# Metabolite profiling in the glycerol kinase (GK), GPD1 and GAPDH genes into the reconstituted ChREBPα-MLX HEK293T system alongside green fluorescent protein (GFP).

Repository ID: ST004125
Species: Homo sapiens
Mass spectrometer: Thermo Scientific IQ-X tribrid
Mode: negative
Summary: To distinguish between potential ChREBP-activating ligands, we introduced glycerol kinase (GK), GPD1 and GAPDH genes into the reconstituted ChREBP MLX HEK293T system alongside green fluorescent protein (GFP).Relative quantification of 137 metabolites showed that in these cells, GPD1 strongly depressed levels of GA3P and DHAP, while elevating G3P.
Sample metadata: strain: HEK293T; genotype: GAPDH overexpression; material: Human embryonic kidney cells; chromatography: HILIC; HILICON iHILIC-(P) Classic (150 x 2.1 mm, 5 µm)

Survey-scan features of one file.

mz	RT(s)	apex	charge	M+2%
150.042	344	3.0e4	-	-
314.101	344	2.9e4	-	-
211.109	344	2.6e4	-	-
142.087	344	1.9e4	-	-
319.045	344	1.9e4	-	-
137.035	345	3.6e4	-	-
237.024	348	1.4e5	-	-
109.041	348	2.6e4	-	-
219.014	348	2.0e4	-	-
193.017	348	1.7e4	-	-
315.001	348	1.3e4	-	-
151.061	350	1.3e5	1	-
415.089	350	3.9e4	1	-
236.028	350	3.4e4	-	-
414.093	350	1.9e4	-	-
70.946	350	1.8e4	-	-
87.973	350	1.7e4	-	-
493.067	350	1.7e4	-	-
130.889	350	1.7e4	-	-
72.943	350	1.5e4	-	-
140.976	351	2.0e4	-	-
142.973	351	1.9e4	-	-
128.892	351	1.6e4	-	-
242.114	351	1.2e4	-	-
215.067	353	1.8e5	1	-
254.038	353	1.5e5	1	17
311.115	353	1.4e5	1	-
310.119	353	3.7e4	-	-
187.045	353	2.4e4	-	-
187.042	353	2.2e4	-	-
202.119	353	1.8e4	-	-
315.100	353	1.7e4	-	-
213.034	353	1.3e4	-	-
171.066	354	9.9e4	1	-
432.162	354	6.4e4	1	-
177.057	354	5.8e4	-	-
352.088	354	5.2e4	-	-
152.048	354	4.3e4	-	-
229.108	354	2.7e4	-	-
127.076	354	1.9e4	-	-
